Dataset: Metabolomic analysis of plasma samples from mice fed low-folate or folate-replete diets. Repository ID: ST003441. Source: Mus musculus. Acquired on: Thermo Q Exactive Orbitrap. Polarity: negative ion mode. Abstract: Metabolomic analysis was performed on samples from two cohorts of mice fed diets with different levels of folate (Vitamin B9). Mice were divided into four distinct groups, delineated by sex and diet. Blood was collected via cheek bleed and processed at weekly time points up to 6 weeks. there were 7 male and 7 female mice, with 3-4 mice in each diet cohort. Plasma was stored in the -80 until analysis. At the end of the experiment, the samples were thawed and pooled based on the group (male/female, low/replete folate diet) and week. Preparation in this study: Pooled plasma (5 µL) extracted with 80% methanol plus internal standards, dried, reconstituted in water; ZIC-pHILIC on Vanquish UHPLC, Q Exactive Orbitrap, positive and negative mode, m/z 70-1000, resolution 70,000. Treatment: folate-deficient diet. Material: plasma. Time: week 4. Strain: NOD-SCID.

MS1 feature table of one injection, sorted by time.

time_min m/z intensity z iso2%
1.70 743.546 8.5e4 - -
1.70 339.328 8.3e4 - -
1.72 295.265 2.0e5 - -
1.72 794.561 1.8e5 1 -
1.72 265.218 1.7e5 - -
1.72 417.302 1.5e5 - -
1.72 722.490 1.4e5 - -
1.72 778.580 1.3e5 - -
1.72 236.179 1.3e5 - -
1.72 502.399 1.1e5 - -
1.72 93.845 9.1e4 - -
1.72 782.574 9.0e4 - -
1.72 571.168 8.6e4 - -
1.72 850.613 7.6e4 - -
1.72 433.334 7.6e4 - -
1.72 99.402 6.9e4 - -
1.74 308.268 1.9e5 - -
1.74 443.318 1.9e5 - -
1.74 272.232 1.7e5 - -
1.74 231.168 1.5e5 - -
1.74 332.268 1.1e5 - -
1.74 70.314 1.1e5 - -
1.74 823.586 1.0e5 - -
1.74 785.593 9.2e4 - -
1.74 719.470 7.7e4 - -
1.75 463.344 2.1e5 1 -
1.75 239.202 1.9e5 - -
1.75 209.155 1.9e5 - -
1.75 638.405 1.9e5 - -
1.75 578.380 1.7e5 - -
1.75 761.551 1.5e5 1 -
1.75 792.546 1.5e5 - -
1.75 790.545 1.3e5 - -
1.75 279.357 1.2e5 - -
1.75 281.373 1.2e5 - -
1.75 503.412 1.1e5 - -
1.75 325.276 9.8e4 - -
1.75 224.179 9.2e4 - -
1.75 871.661 7.8e4 - -
1.77 293.213 1.9e5 - -
1.77 277.145 1.7e5 - -
1.77 251.096 1.7e5 - -
1.77 610.376 1.5e5 - -
1.77 275.202 1.4e5 - -
1.77 297.048 1.4e5 - -
1.77 329.271 1.3e5 - -
1.77 461.328 1.3e5 - -
1.77 598.375 1.2e5 - -
1.77 501.302 1.2e5 - -
1.77 303.243 1.1e5 - -
1.77 319.229 1.1e5 - -
1.77 143.072 1.0e5 - -
1.77 207.140 9.0e4 - -
1.79 330.174 1.9e5 - -
1.79 672.472 1.8e5 - -
1.79 873.676 1.8e5 - -
1.79 419.318 1.7e5 - -
1.79 236.106 1.6e5 - -
1.79 496.280 1.5e5 - -
1.79 93.621 1.4e5 - -
1.79 222.163 1.4e5 - -
1.79 874.618 1.3e5 - -
1.79 482.241 1.3e5 - -
1.79 507.253 1.0e5 - -
1.79 788.553 9.4e4 - -
1.79 749.516 6.5e4 - -
1.79 603.464 6.4e4 - -
1.81 608.358 2.2e5 1 -
1.81 294.245 1.8e5 - -
1.81 211.171 1.5e5 - -
1.81 407.281 1.1e5 - -
1.83 205.160 2.1e5 - -
1.83 116.935 1.9e5 - -
1.83 248.081 1.7e5 - -
1.83 484.259 1.7e5 - -
1.83 294.180 1.5e5 - -
1.83 389.271 1.0e5 - -
1.83 421.333 9.6e4 - -
1.83 341.271 9.5e4 - -
1.83 78.958 7.6e4 - -
1.85 221.086 2.2e5 - -
1.85 193.091 2.0e5 - -
1.85 125.900 1.9e5 - -
1.85 566.328 1.9e5 - -
1.85 209.119 1.9e5 - -
1.85 340.214 1.5e5 - -
1.85 550.316 1.4e5 - -
1.85 227.166 1.0e5 - -
1.85 517.391 9.5e4 - -
1.85 130.931 9.5e4 - -
1.85 377.201 9.1e4 - -
1.85 365.271 8.1e4 - -
1.85 508.260 7.9e4 - -
1.85 324.219 7.6e4 - -
1.85 340.287 7.3e4 - -
1.87 520.342 1.8e5 - -
1.87 269.140 1.7e5 - -
1.87 469.366 1.6e5 - -
1.87 567.330 1.2e5 - -
1.87 449.328 1.2e5 - -
